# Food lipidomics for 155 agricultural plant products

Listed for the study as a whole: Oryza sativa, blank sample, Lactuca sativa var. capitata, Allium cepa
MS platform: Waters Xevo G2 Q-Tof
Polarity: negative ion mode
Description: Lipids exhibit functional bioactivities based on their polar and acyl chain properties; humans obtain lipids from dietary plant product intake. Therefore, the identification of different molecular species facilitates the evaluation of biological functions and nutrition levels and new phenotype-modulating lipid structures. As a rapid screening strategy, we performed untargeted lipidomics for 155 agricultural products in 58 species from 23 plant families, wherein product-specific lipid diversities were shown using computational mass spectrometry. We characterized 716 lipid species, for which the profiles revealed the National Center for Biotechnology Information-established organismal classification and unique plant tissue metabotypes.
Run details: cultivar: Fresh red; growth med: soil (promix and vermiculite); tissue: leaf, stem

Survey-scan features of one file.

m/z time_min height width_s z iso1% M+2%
159.0648 6.96 2.3e2 3 - - -
1468.9512 6.97 2.4e2 8 - - -
670.4473 6.98 3.2e2 6 - - -
159.9781 6.98 2.8e2 7 - - -
697.4814 7.00 7.1e2 5 - - -
630.5501 7.00 3.1e2 3 - - -
802.5548 7.00 2.1e2 6 - - -
802.5645 7.01 3.5e2 4 - - -
107.0243 7.01 2.1e2 5 - - -
318.7195 7.01 2.0e2 3 - - -
672.4743 7.03 4.2e2 12 - - -
748.6117 7.04 2.4e2 4 - - -
856.5893 7.04 2.3e2 5 - - -
768.7133 7.04 2.1e2 4 - - -
937.5199 7.04 5.4e2 1 - - -
159.9737 7.04 3.6e2 2 - - -
160.8445 7.04 2.4e2 2 - - -
615.5363 7.05 6.7e2 6 - - -
616.5466 7.05 5.0e2 4 - - -
148.0506 7.05 2.3e2 5 - - -
614.5260 7.05 5.5e2 2 - - -
219.8453 7.05 5.0e2 5 - - -
288.7489 7.05 3.3e2 1 - - -
106.0399 7.05 2.3e2 2 - - -
134.8930 7.05 2.1e2 1 - - -
669.4479 7.06 8.4e2 4 - - -
142.8828 7.06 5.7e2 2 - - -
162.8373 7.06 2.1e2 2 - - -
320.7194 7.06 4.2e2 2 - - -
124.0509 7.06 3.3e2 2 - - -
101.9329 7.06 3.2e2 3 - - -
1037.8091 7.06 2.9e2 2 - - -
142.8803 7.06 2.6e2 2 - - -
219.8480 7.07 6.2e2 1 - - -
696.4668 7.07 4.8e2 8 - - -
938.5653 7.07 3.1e2 1 - - -
261.8929 7.07 2.6e2 2 - - -
905.6965 7.07 3.4e2 2 - - -
1444.9500 7.07 2.3e2 2 - - -
480.4896 7.08 4.7e2 4 - - -
144.8801 7.08 4.6e2 6 - - -
1470.9211 7.08 4.0e2 1 - - -
871.6138 7.08 3.2e2 2 - - -
1543.9258 7.08 2.6e2 2 - - -
583.5000 7.08 3.3e2 1 - - -
1471.9514 7.08 2.3e2 3 - - -
221.8399 7.08 2.8e2 2 - - -
195.8123 7.09 7.8e2 10 - - -
1545.9189 7.09 4.5e2 1 - - -
693.4476 7.09 3.5e2 3 - - -
159.9774 7.09 3.2e2 2 - - -
148.0538 7.09 3.4e2 2 - - -
939.5605 7.09 2.1e2 1 - - -
645.5388 7.10 2.9e2 2 - - -
915.7309 7.10 7.1e2 4 - - -
853.7270 7.10 5.6e2 3 1 57 -
951.5179 7.10 2.1e2 2 - - -
680.5589 7.10 2.0e2 3 - - -
1469.9445 7.11 5.9e2 6 - - -
795.6232 7.11 6.1e2 3 - - -
1293.9017 7.11 5.6e2 3 - - -
871.6278 7.11 2.9e2 4 - - -
1444.9190 7.11 2.8e2 4 - - -
199.8056 7.12 4.6e2 5 - - -
320.7096 7.12 4.4e2 2 - - -
1421.9565 7.12 4.0e2 3 - - -
696.4702 7.12 3.8e2 2 - - -
670.4533 7.12 2.7e2 7 - - -
187.9470 7.12 2.2e2 1 - - -
802.5499 7.13 3.0e2 3 - - -
939.5481 7.13 2.6e2 3 - - -
123.0525 7.13 2.5e2 1 - - -
1546.9238 7.13 2.4e2 2 - - -
124.0487 7.13 2.1e2 3 - - -
1544.9242 7.13 2.0e2 2 - - -
1423.9588 7.13 2.2e2 3 - - -
870.6334 7.13 5.2e2 3 - - -
144.8832 7.13 3.7e2 3 - - -
130.0413 7.13 2.5e2 1 - - -
938.5371 7.14 3.0e2 2 - - -
322.7127 7.14 2.8e2 2 - - -
221.8428 7.14 2.6e2 1 - - -
696.4833 7.15 3.9e2 2 - - -
219.8467 7.16 7.1e2 2 - - -
1567.8975 7.16 3.5e2 2 - - -
1444.9585 7.16 3.6e2 1 - - -
120.0582 7.16 2.4e2 1 - - -
695.4722 7.16 7.6e2 1 - - -
101.9332 7.16 5.2e2 2 - - -
691.4311 7.16 4.0e2 2 1 39 -
485.2864 7.16 2.9e2 2 - - -
826.5588 7.16 2.3e2 3 - - -
1545.9096 7.17 2.8e2 3 - - -
221.8370 7.17 2.0e2 3 - - -
669.4560 7.17 6.4e2 2 - - -
672.4750 7.17 4.6e2 3 - - -
1547.9305 7.18 3.8e2 2 - - -
123.0532 7.18 2.0e2 2 - - -
137.0383 7.18 4.9e2 2 - - -
106.0381 7.18 4.3e2 2 - - -
